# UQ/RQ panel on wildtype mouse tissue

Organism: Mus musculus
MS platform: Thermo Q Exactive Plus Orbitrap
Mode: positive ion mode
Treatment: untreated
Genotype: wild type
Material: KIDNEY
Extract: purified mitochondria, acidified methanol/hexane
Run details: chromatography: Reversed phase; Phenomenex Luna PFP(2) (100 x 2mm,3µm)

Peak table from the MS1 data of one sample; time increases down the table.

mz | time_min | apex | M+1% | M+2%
914.574 | 3.88 | 3.8e4 | - | -
885.544 | 3.89 | 8.8e4 | - | -
600.501 | 3.90 | 4.9e4 | - | -
826.564 | 3.91 | 7.0e4 | - | -
872.550 | 3.91 | 5.2e4 | - | -
805.692 | 3.91 | 4.5e4 | - | -
845.531 | 3.92 | 7.6e4 | - | -
626.522 | 3.92 | 7.5e4 | - | -
884.543 | 3.92 | 7.4e4 | - | -
726.546 | 3.92 | 3.5e4 | - | -
834.261 | 3.93 | 7.7e4 | - | -
807.067 | 3.93 | 5.2e4 | - | -
749.594 | 3.94 | 7.5e4 | - | -
802.550 | 3.94 | 5.7e4 | - | -
760.284 | 3.94 | 3.9e4 | - | -
874.568 | 3.94 | 3.3e4 | - | -
858.731 | 3.95 | 1.2e5 | 59 | -
922.722 | 3.95 | 1.2e5 | - | -
864.656 | 3.95 | 1.1e5 | - | -
951.763 | 3.95 | 8.3e4 | - | -
841.583 | 3.95 | 6.8e4 | - | -
952.774 | 3.96 | 9.3e4 | - | -
890.574 | 3.96 | 7.1e4 | - | -
903.752 | 3.96 | 6.8e4 | - | -
827.692 | 3.96 | 4.4e4 | - | -
928.765 | 3.97 | 8.6e4 | - | -
734.299 | 3.97 | 7.9e4 | - | -
887.728 | 3.97 | 7.9e4 | - | -
719.564 | 3.97 | 7.0e4 | - | -
705.563 | 3.97 | 4.7e4 | - | -
807.259 | 3.98 | 1.1e5 | - | -
907.606 | 3.98 | 9.4e4 | - | -
810.915 | 3.98 | 8.0e4 | - | -
825.613 | 3.98 | 6.0e4 | - | -
884.746 | 3.99 | 9.1e4 | 60 | -
831.699 | 3.99 | 7.9e4 | - | -
913.744 | 3.99 | 7.0e4 | - | -
716.543 | 4.00 | 7.8e4 | - | -
641.548 | 4.00 | 3.7e4 | - | -
848.636 | 4.02 | 1.2e5 | - | -
782.273 | 4.02 | 7.5e4 | - | -
708.493 | 4.02 | 6.7e4 | - | -
741.527 | 4.02 | 6.0e4 | - | -
948.736 | 4.02 | 5.2e4 | - | -
722.607 | 4.02 | 4.4e4 | - | -
758.424 | 4.02 | 3.5e4 | - | -
925.740 | 4.03 | 1.1e5 | - | -
976.777 | 4.04 | 1.1e5 | 68 | -
912.741 | 4.04 | 9.0e4 | - | -
863.627 | 4.04 | 6.8e4 | - | -
865.641 | 4.04 | 6.0e4 | - | -
974.751 | 4.04 | 5.9e4 | 90 | -
689.504 | 4.04 | 5.7e4 | 42 | -
849.621 | 4.04 | 5.6e4 | - | -
832.248 | 4.04 | 4.7e4 | - | -
639.397 | 4.04 | 3.5e4 | - | -
621.445 | 4.05 | 5.6e4 | - | -
700.553 | 4.05 | 5.2e4 | - | -
617.384 | 4.06 | 3.5e4 | 105 | -
953.777 | 4.08 | 4.8e4 | - | -
925.754 | 4.09 | 8.2e4 | - | -
601.943 | 4.09 | 5.8e4 | - | -
623.956 | 4.09 | 4.4e4 | - | -
923.720 | 4.09 | 4.0e4 | - | -
688.516 | 4.10 | 1.1e5 | - | -
644.500 | 4.11 | 1.2e5 | - | -
600.469 | 4.11 | 1.0e5 | - | -
636.470 | 4.11 | 4.4e4 | - | -
696.520 | 4.11 | 3.7e4 | - | -
658.506 | 4.12 | 1.0e5 | - | -
645.474 | 4.12 | 9.1e4 | - | -
665.462 | 4.12 | 8.7e4 | - | -
693.530 | 4.12 | 8.4e4 | - | -
723.513 | 4.12 | 7.4e4 | - | -
707.533 | 4.12 | 6.5e4 | - | -
647.505 | 4.12 | 4.8e4 | - | -
640.552 | 4.12 | 4.6e4 | - | -
974.760 | 4.12 | 4.3e4 | - | -
607.460 | 4.12 | 3.3e4 | 54 | -
601.451 | 4.13 | 7.4e4 | - | -
714.516 | 4.13 | 7.1e4 | 71 | -
694.514 | 4.13 | 5.9e4 | - | -
868.647 | 4.13 | 5.2e4 | - | -
962.709 | 4.13 | 3.7e4 | - | -
645.966 | 4.13 | 3.3e4 | - | -
986.720 | 4.14 | 1.1e5 | - | -
635.464 | 4.14 | 1.0e5 | - | -
615.463 | 4.14 | 8.4e4 | - | -
660.489 | 4.14 | 6.7e4 | - | -
623.445 | 4.14 | 5.5e4 | - | -
846.631 | 4.14 | 4.3e4 | - | -
615.954 | 4.14 | 3.8e4 | - | -
637.971 | 4.14 | 3.3e4 | 83 | -
920.695 | 4.15 | 8.8e4 | 43 | -
876.657 | 4.15 | 8.6e4 | 41 | -
616.465 | 4.15 | 7.8e4 | - | -
751.561 | 4.15 | 7.8e4 | - | -
878.498 | 4.15 | 6.6e4 | 48 | -
964.725 | 4.15 | 6.5e4 | 55 | -
907.539 | 4.15 | 5.3e4 | 59 | -
611.622 | 4.15 | 4.7e4 | - | -
682.509 | 4.15 | 4.5e4 | - | -
674.504 | 4.15 | 4.1e4 | - | -
802.576 | 4.15 | 3.6e4 | - | -
710.495 | 4.15 | 3.5e4 | 69 | -
803.588 | 4.15 | 3.5e4 | - | -
694.028 | 4.16 | 6.0e4 | - | -
968.683 | 4.16 | 5.7e4 | 75 | -
640.538 | 4.16 | 4.8e4 | - | -
607.468 | 4.16 | 3.5e4 | - | -
665.003 | 4.17 | 6.1e4 | - | -
696.510 | 4.17 | 4.6e4 | 60 | -
608.473 | 4.17 | 4.3e4 | - | -
906.536 | 4.18 | 9.6e4 | - | -
700.548 | 4.18 | 9.5e4 | - | -
612.507 | 4.18 | 9.4e4 | - | -
681.484 | 4.18 | 8.5e4 | - | -
656.531 | 4.18 | 8.4e4 | - | -
659.490 | 4.18 | 6.7e4 | - | -
670.525 | 4.18 | 5.5e4 | - | -
802.594 | 4.18 | 5.2e4 | - | -
704.524 | 4.18 | 4.3e4 | - | -
839.125 | 4.18 | 4.3e4 | - | -
888.642 | 4.18 | 4.1e4 | - | -
919.690 | 4.18 | 3.8e4 | - | -
795.461 | 4.18 | 3.7e4 | - | -
993.722 | 4.19 | 5.8e4 | 52 | -
637.468 | 4.19 | 5.7e4 | 31 | -
670.514 | 4.19 | 4.7e4 | - | -
844.625 | 4.19 | 4.6e4 | - | -
726.542 | 4.19 | 4.5e4 | - | -
936.561 | 4.19 | 4.5e4 | - | -
842.651 | 4.19 | 3.5e4 | - | -
944.710 | 4.20 | 5.6e4 | 65 | -
948.720 | 4.20 | 5.1e4 | - | -
649.494 | 4.20 | 4.8e4 | - | -
966.690 | 4.20 | 4.5e4 | - | -
799.588 | 4.20 | 4.0e4 | - | -
631.362 | 4.21 | 9.3e4 | - | -
606.473 | 4.21 | 8.1e4 | 58 | -
752.063 | 4.21 | 6.8e4 | - | -
992.733 | 4.21 | 6.6e4 | - | -
635.989 | 4.21 | 6.2e4 | - | -
904.701 | 4.21 | 6.2e4 | - | -
867.653 | 4.21 | 6.0e4 | - | -
610.498 | 4.21 | 6.0e4 | - | -
866.625 | 4.21 | 5.9e4 | - | -
781.090 | 4.21 | 5.5e4 | - | -
925.668 | 4.21 | 5.5e4 | - | -
868.138 | 4.21 | 4.2e4 | - | -
613.510 | 4.21 | 4.0e4 | - | -
894.682 | 4.21 | 3.7e4 | - | -
699.520 | 4.21 | 3.6e4 | - | -
648.482 | 4.22 | 1.2e5 | 60 | -
736.044 | 4.22 | 8.3e4 | - | -
765.065 | 4.22 | 7.4e4 | 42 | -
823.613 | 4.22 | 6.4e4 | - | -
701.549 | 4.22 | 6.1e4 | - | -
852.627 | 4.22 | 5.9e4 | - | -
714.543 | 4.22 | 5.6e4 | 71 | -
698.538 | 4.22 | 5.3e4 | - | -
750.569 | 4.22 | 5.0e4 | - | -
704.516 | 4.22 | 4.7e4 | - | -
810.108 | 4.22 | 4.5e4 | - | -
617.467 | 4.22 | 4.3e4 | - | -
911.667 | 4.22 | 4.2e4 | - | -
861.494 | 4.22 | 4.1e4 | - | -
956.729 | 4.22 | 4.1e4 | - | -
755.554 | 4.22 | 4.0e4 | - | -
897.169 | 4.22 | 3.3e4 | - | -
677.502 | 4.23 | 1.2e5 | 61 | -
619.456 | 4.23 | 9.8e4 | 59 | -
707.025 | 4.23 | 9.4e4 | - | -
860.661 | 4.23 | 6.3e4 | 54 | -
723.052 | 4.23 | 6.0e4 | - | -
643.515 | 4.23 | 5.1e4 | - | -
757.576 | 4.23 | 5.0e4 | - | -
895.694 | 4.23 | 3.7e4 | - | -
666.563 | 4.23 | 3.4e4 | - | -
878.658 | 4.23 | 3.2e4 | - | -
845.632 | 4.24 | 4.0e4 | - | -
692.536 | 4.24 | 3.7e4 | - | -
954.694 | 4.24 | 3.4e4 | - | -
974.731 | 4.24 | 3.2e4 | - | -
617.380 | 4.25 | 6.0e4 | - | -
817.604 | 4.25 | 5.5e4 | - | -
800.579 | 4.25 | 5.0e4 | - | -
879.284 | 4.25 | 4.2e4 | 39 | 87
801.587 | 4.25 | 4.1e4 | - | -
929.674 | 4.25 | 3.8e4 | - | -
794.087 | 4.26 | 7.4e4 | - | -
900.757 | 4.26 | 6.3e4 | - | -
823.100 | 4.26 | 6.1e4 | - | -
909.675 | 4.26 | 5.4e4 | - | -
682.508 | 4.26 | 3.6e4 | - | -
874.616 | 4.26 | 3.5e4 | - | -
724.596 | 4.26 | 3.5e4 | - | -
889.645 | 4.26 | 3.4e4 | - | -
803.602 | 4.26 | 3.4e4 | - | -
882.658 | 4.27 | 4.7e4 | - | -
854.565 | 4.27 | 3.5e4 | 62 | -
683.523 | 4.27 | 3.5e4 | - | -
889.657 | 4.27 | 3.5e4 | - | -
617.462 | 4.27 | 3.3e4 | - | -
688.529 | 4.28 | 7.4e4 | - | -
902.645 | 4.28 | 5.5e4 | - | -
879.601 | 4.28 | 5.4e4 | - | -
924.630 | 4.28 | 5.4e4 | - | -
796.539 | 4.28 | 4.1e4 | - | -
615.623 | 4.28 | 3.9e4 | - | -
685.531 | 4.28 | 3.8e4 | - | -
907.654 | 4.28 | 3.5e4 | - | -
626.497 | 4.29 | 3.9e4 | - | -
727.431 | 4.29 | 3.8e4 | - | -
947.700 | 4.29 | 3.3e4 | - | -
652.551 | 4.30 | 6.7e4 | - | -
824.651 | 4.30 | 5.6e4 | - | -
688.512 | 4.31 | 1.1e5 | - | -
818.655 | 4.31 | 1.0e5 | 51 | -
840.672 | 4.31 | 9.1e4 | 61 | -
642.370 | 4.31 | 9.1e4 | 45 | -
880.625 | 4.31 | 8.5e4 | 70 | -
817.453 | 4.31 | 7.4e4 | - | -
684.553 | 4.31 | 6.4e4 | - | -
851.627 | 4.31 | 6.1e4 | 71 | -
830.625 | 4.31 | 5.0e4 | - | -
903.650 | 4.31 | 4.9e4 | - | -
680.583 | 4.31 | 4.4e4 | 36 | -
939.686 | 4.31 | 4.3e4 | - | -
881.135 | 4.31 | 4.3e4 | 140 | -
741.558 | 4.31 | 4.2e4 | - | -
671.526 | 4.31 | 3.8e4 | - | -
636.549 | 4.31 | 3.7e4 | - | -
875.639 | 4.31 | 3.6e4 | - | -
969.699 | 4.31 | 3.6e4 | - | -
633.991 | 4.31 | 3.4e4 | - | -
631.518 | 4.32 | 6.5e4 | - | -
868.668 | 4.32 | 5.4e4 | - | -
731.560 | 4.32 | 5.0e4 | - | -
710.613 | 4.32 | 4.6e4 | - | -
918.683 | 4.32 | 4.6e4 | - | -
687.388 | 4.32 | 4.3e4 | - | -
675.527 | 4.32 | 3.7e4 | - | -
892.687 | 4.32 | 3.6e4 | - | -
695.609 | 4.32 | 3.3e4 | - | -
724.612 | 4.32 | 3.2e4 | - | -
791.541 | 4.33 | 6.0e4 | - | -
989.723 | 4.33 | 5.7e4 | 88 | -
790.546 | 4.33 | 5.7e4 | - | -
624.560 | 4.33 | 5.6e4 | 43 | -
814.622 | 4.33 | 5.5e4 | - | -
935.613 | 4.33 | 5.3e4 | - | -
859.635 | 4.33 | 5.3e4 | - | -
659.518 | 4.33 | 5.0e4 | - | -
654.563 | 4.33 | 4.5e4 | 39 | -
914.706 | 4.33 | 3.4e4 | - | -
961.696 | 4.33 | 3.3e4 | - | -
908.687 | 4.33 | 3.3e4 | - | -
615.369 | 4.34 | 1.1e5 | 39 | -
873.638 | 4.34 | 6.2e4 | 56 | -
858.641 | 4.34 | 5.9e4 | - | -
673.536 | 4.34 | 4.9e4 | - | -
630.501 | 4.34 | 4.0e4 | - | -
635.453 | 4.34 | 3.9e4 | - | -
971.740 | 4.34 | 3.7e4 | - | -
912.719 | 4.34 | 3.4e4 | - | -
948.731 | 4.34 | 3.3e4 | - | -
878.658 | 4.34 | 3.3e4 | - | -
771.591 | 4.35 | 6.0e4 | - | -
852.644 | 4.35 | 6.0e4 | - | -
799.604 | 4.35 | 5.6e4 | - | -
650.548 | 4.35 | 4.8e4 | - | -
692.548 | 4.35 | 3.5e4 | - | -
830.116 | 4.35 | 3.5e4 | 66 | -
940.707 | 4.35 | 3.5e4 | - | -
923.632 | 4.35 | 3.4e4 | - | -
831.650 | 4.36 | 7.7e4 | - | -
731.550 | 4.36 | 6.5e4 | - | -
757.590 | 4.36 | 6.5e4 | - | -
850.683 | 4.36 | 6.2e4 | - | -
794.604 | 4.36 | 6.1e4 | - | -
750.073 | 4.36 | 5.9e4 | - | -
762.594 | 4.36 | 5.8e4 | - | -
649.537 | 4.36 | 4.2e4 | - | -
828.685 | 4.36 | 3.8e4 | - | -
954.728 | 4.37 | 7.2e4 | 77 | -
837.121 | 4.37 | 5.6e4 | - | -
756.575 | 4.37 | 5.4e4 | - | -
804.628 | 4.37 | 5.3e4 | - | -
767.510 | 4.37 | 4.6e4 | - | -
801.606 | 4.37 | 4.5e4 | - | -
848.632 | 4.37 | 4.3e4 | 71 | -
896.155 | 4.37 | 3.4e4 | - | -
824.666 | 4.38 | 8.8e4 | 56 | -
802.668 | 4.38 | 5.4e4 | - | -
904.656 | 4.38 | 5.2e4 | 75 | -
643.525 | 4.38 | 5.2e4 | - | -
829.597 | 4.38 | 4.2e4 | - | -
842.664 | 4.38 | 3.7e4 | - | -
746.582 | 4.39 | 6.2e4 | - | -
652.564 | 4.39 | 5.8e4 | - | -
755.568 | 4.39 | 5.5e4 | - | -
775.579 | 4.39 | 4.8e4 | - | -
743.583 | 4.39 | 4.5e4 | - | -
932.865 | 4.39 | 4.4e4 | - | -
872.638 | 4.39 | 3.9e4 | - | -
615.485 | 4.39 | 3.5e4 | - | -
864.649 | 4.40 | 1.3e5 | 72 | -
684.540 | 4.40 | 1.0e5 | 41 | -
706.533 | 4.40 | 7.0e4 | - | -
636.562 | 4.40 | 6.6e4 | 54 | -
766.670 | 4.40 | 5.2e4 | - | -
819.583 | 4.40 | 4.9e4 | - | -
622.544 | 4.40 | 4.8e4 | - | -
682.604 | 4.40 | 4.3e4 | - | -
932.687 | 4.40 | 3.9e4 | - | -
975.734 | 4.40 | 3.8e4 | 93 | -
898.732 | 4.40 | 3.7e4 | - | -
692.584 | 4.40 | 3.5e4 | - | -
862.644 | 4.40 | 3.3e4 | - | -
764.529 | 4.41 | 4.4e4 | 77 | -
832.570 | 4.42 | 9.1e4 | - | -
918.716 | 4.42 | 4.3e4 | - | -
621.544 | 4.42 | 4.0e4 | - | -
935.746 | 4.42 | 3.9e4 | - | -
936.744 | 4.42 | 3.9e4 | - | -
907.637 | 4.42 | 3.9e4 | - | -
656.529 | 4.42 | 3.4e4 | - | -
822.633 | 4.43 | 1.0e5 | - | -
893.682 | 4.43 | 8.0e4 | 70 | -
922.708 | 4.43 | 6.9e4 | - | -
632.404 | 4.43 | 5.4e4 | - | -
631.638 | 4.43 | 4.9e4 | - | -
620.542 | 4.43 | 4.8e4 | - | -
902.679 | 4.43 | 4.4e4 | - | -
611.612 | 4.43 | 4.1e4 | - | -
964.724 | 4.43 | 4.0e4 | - | -
923.195 | 4.43 | 3.9e4 | - | -
883.720 | 4.43 | 3.7e4 | - | -
909.668 | 4.43 | 3.7e4 | 71 | -
904.689 | 4.43 | 3.4e4 | - | -
931.687 | 4.44 | 4.0e4 | - | -
802.588 | 4.44 | 4.0e4 | - | -
857.660 | 4.44 | 4.0e4 | - | -
884.710 | 4.44 | 3.7e4 | - | -
724.651 | 4.44 | 3.6e4 | - | -
923.738 | 4.44 | 3.5e4 | - | -
604.521 | 4.44 | 3.4e4 | - | -
699.045 | 4.44 | 3.2e4 | - | -
665.457 | 4.45 | 8.3e4 | - | -
742.572 | 4.45 | 7.8e4 | - | -
703.577 | 4.45 | 6.8e4 | - | -
780.681 | 4.45 | 5.2e4 | 57 | -
887.659 | 4.45 | 5.1e4 | - | -
866.149 | 4.45 | 4.8e4 | 117 | -
886.654 | 4.45 | 3.8e4 | - | -
615.623 | 4.45 | 3.5e4 | - | -
801.112 | 4.45 | 3.3e4 | - | -
752.508 | 4.46 | 8.1e4 | - | -
736.630 | 4.46 | 6.5e4 | - | -
739.578 | 4.47 | 1.0e5 | - | -
608.572 | 4.47 | 7.3e4 | - | -
671.383 | 4.47 | 5.1e4 | - | -
908.751 | 4.47 | 3.5e4 | - | -
704.608 | 4.49 | 4.5e4 | - | -
664.582 | 4.49 | 4.4e4 | - | -
640.590 | 4.49 | 4.3e4 | - | -
695.625 | 4.49 | 3.9e4 | - | -
650.568 | 4.49 | 3.6e4 | - | -
638.573 | 4.50 | 1.1e5 | 47 | -
696.635 | 4.50 | 8.0e4 | - | -
738.639 | 4.50 | 6.6e4 | - | -
607.574 | 4.50 | 5.7e4 | - | -
601.447 | 4.50 | 4.4e4 | - | -
643.373 | 4.50 | 3.4e4 | - | -
750.653 | 4.51 | 6.0e4 | - | -
678.597 | 4.51 | 6.0e4 | 59 | -
803.598 | 4.52 | 1.2e5 | - | -
637.481 | 4.52 | 9.1e4 | - | -
722.487 | 4.52 | 8.7e4 | - | -
713.573 | 4.52 | 6.0e4 | - | -
880.752 | 4.52 | 5.7e4 | - | -
850.785 | 4.52 | 5.0e4 | - | -
917.686 | 4.52 | 4.8e4 | - | -
655.579 | 4.52 | 4.0e4 | - | -
629.546 | 4.53 | 1.3e5 | - | -
952.785 | 4.53 | 1.1e5 | - | -
826.682 | 4.53 | 1.0e5 | 81 | 84
990.732 | 4.53 | 1.0e5 | 61 | -
775.573 | 4.53 | 9.8e4 | - | -
912.751 | 4.53 | 9.4e4 | 73 | -
743.436 | 4.53 | 9.0e4 | - | -
817.468 | 4.53 | 8.6e4 | - | -
743.587 | 4.53 | 8.2e4 | - | -
604.605 | 4.53 | 8.2e4 | - | -
923.612 | 4.53 | 7.7e4 | - | -
943.721 | 4.53 | 6.4e4 | 83 | 82
946.724 | 4.53 | 6.1e4 | - | -
841.687 | 4.53 | 5.6e4 | - | -
662.601 | 4.53 | 5.4e4 | - | -
